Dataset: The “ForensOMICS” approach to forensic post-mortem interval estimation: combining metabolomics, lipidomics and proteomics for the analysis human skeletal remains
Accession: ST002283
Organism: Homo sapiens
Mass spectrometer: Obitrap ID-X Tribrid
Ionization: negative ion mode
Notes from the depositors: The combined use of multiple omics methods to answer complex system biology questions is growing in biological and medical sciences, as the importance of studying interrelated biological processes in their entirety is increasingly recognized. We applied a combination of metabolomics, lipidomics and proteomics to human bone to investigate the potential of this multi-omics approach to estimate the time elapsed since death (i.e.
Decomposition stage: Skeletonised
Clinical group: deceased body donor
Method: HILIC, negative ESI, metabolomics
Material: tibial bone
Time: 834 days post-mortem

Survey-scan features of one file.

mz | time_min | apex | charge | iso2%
831.423 | 2.03 | 4.2e4 | - | -
961.441 | 2.03 | 4.1e4 | - | -
602.087 | 2.03 | 3.4e4 | - | -
424.982 | 2.04 | 8.9e4 | - | -
497.026 | 2.04 | 8.5e4 | - | -
469.352 | 2.04 | 7.6e4 | - | -
510.305 | 2.04 | 4.7e4 | - | -
687.477 | 2.04 | 4.4e4 | - | -
792.497 | 2.04 | 4.1e4 | - | -
417.209 | 2.04 | 3.5e4 | - | -
894.515 | 2.05 | 1.1e5 | - | -
504.223 | 2.05 | 9.0e4 | - | -
673.578 | 2.05 | 8.7e4 | - | -
869.269 | 2.05 | 5.3e4 | - | -
749.450 | 2.05 | 3.9e4 | - | -
443.278 | 2.05 | 3.6e4 | - | -
365.144 | 2.06 | 2.1e5 | - | -
425.256 | 2.06 | 1.9e5 | 1 | -
429.299 | 2.06 | 1.8e5 | - | -
619.404 | 2.06 | 1.4e5 | 1 | -
419.217 | 2.06 | 7.1e4 | - | -
465.054 | 2.06 | 5.3e4 | - | -
826.471 | 2.06 | 5.3e4 | - | -
388.251 | 2.06 | 4.9e4 | - | -
780.520 | 2.06 | 4.3e4 | 1 | -
748.453 | 2.06 | 4.1e4 | - | -
597.384 | 2.06 | 4.0e4 | - | -
627.461 | 2.06 | 3.9e4 | - | -
809.561 | 2.06 | 3.9e4 | - | -
427.200 | 2.06 | 3.7e4 | - | -
397.330 | 2.06 | 3.6e4 | - | -
696.461 | 2.06 | 3.4e4 | - | -
381.245 | 2.07 | 1.6e5 | 1 | -
469.282 | 2.07 | 1.4e5 | 1 | -
513.309 | 2.07 | 1.2e5 | - | -
445.294 | 2.07 | 1.2e5 | 1 | -
747.621 | 2.07 | 1.2e5 | - | -
353.214 | 2.07 | 1.1e5 | 1 | -
709.473 | 2.07 | 1.1e5 | 1 | -
467.278 | 2.07 | 1.1e5 | 1 | -
419.242 | 2.07 | 7.9e4 | 1 | -
603.500 | 2.07 | 7.6e4 | - | -
407.125 | 2.07 | 7.3e4 | - | -
609.471 | 2.07 | 7.0e4 | - | -
524.998 | 2.07 | 7.0e4 | - | -
675.493 | 2.07 | 6.8e4 | - | -
705.574 | 2.07 | 6.2e4 | - | -
912.657 | 2.07 | 6.1e4 | 1 | 51
581.047 | 2.07 | 5.4e4 | - | -
487.194 | 2.07 | 5.1e4 | - | -
406.257 | 2.07 | 4.4e4 | - | -
384.274 | 2.07 | 4.2e4 | - | -
755.515 | 2.07 | 4.2e4 | - | -
658.531 | 2.07 | 4.0e4 | - | -
397.167 | 2.07 | 3.9e4 | - | -
643.530 | 2.07 | 3.7e4 | - | -
603.008 | 2.07 | 3.6e4 | - | -
431.315 | 2.07 | 3.4e4 | - | -
608.459 | 2.07 | 3.4e4 | - | -
757.545 | 2.08 | 1.8e5 | 1 | -
758.483 | 2.08 | 1.3e5 | 1 | -
683.475 | 2.08 | 1.2e5 | - | -
417.299 | 2.08 | 1.1e5 | 1 | -
751.463 | 2.08 | 9.4e4 | 1 | -
805.553 | 2.08 | 9.1e4 | - | -
806.556 | 2.08 | 8.3e4 | - | -
551.286 | 2.08 | 7.2e4 | - | -
596.999 | 2.08 | 7.1e4 | - | -
870.610 | 2.08 | 6.4e4 | - | -
828.522 | 2.08 | 5.9e4 | 1 | -
385.310 | 2.08 | 5.3e4 | - | -
368.278 | 2.08 | 5.0e4 | - | -
589.445 | 2.08 | 4.5e4 | - | -
1073.710 | 2.08 | 4.4e4 | - | -
491.228 | 2.08 | 4.3e4 | - | -
579.008 | 2.08 | 4.3e4 | - | -
456.276 | 2.08 | 3.9e4 | - | -
553.125 | 2.08 | 3.7e4 | - | -
409.122 | 2.08 | 3.6e4 | - | -
383.219 | 2.09 | 1.6e5 | - | -
540.331 | 2.09 | 1.5e5 | 1 | -
637.481 | 2.09 | 1.3e5 | 1 | -
493.257 | 2.09 | 9.1e4 | 1 | -
642.004 | 2.09 | 8.9e4 | - | -
362.253 | 2.09 | 8.7e4 | - | -
535.316 | 2.09 | 7.8e4 | - | -
705.467 | 2.09 | 7.0e4 | - | -
818.492 | 2.09 | 6.9e4 | 1 | -
625.520 | 2.09 | 6.8e4 | - | -
1085.682 | 2.09 | 5.9e4 | 1 | -
608.289 | 2.09 | 5.3e4 | - | -
630.519 | 2.09 | 5.0e4 | - | -
397.235 | 2.09 | 4.9e4 | - | -
659.528 | 2.09 | 4.6e4 | - | -
379.241 | 2.09 | 4.6e4 | - | -
796.539 | 2.09 | 4.4e4 | - | -
515.285 | 2.09 | 4.2e4 | - | -
765.436 | 2.09 | 4.2e4 | - | -
498.206 | 2.09 | 4.2e4 | - | -
497.419 | 2.09 | 4.1e4 | - | -
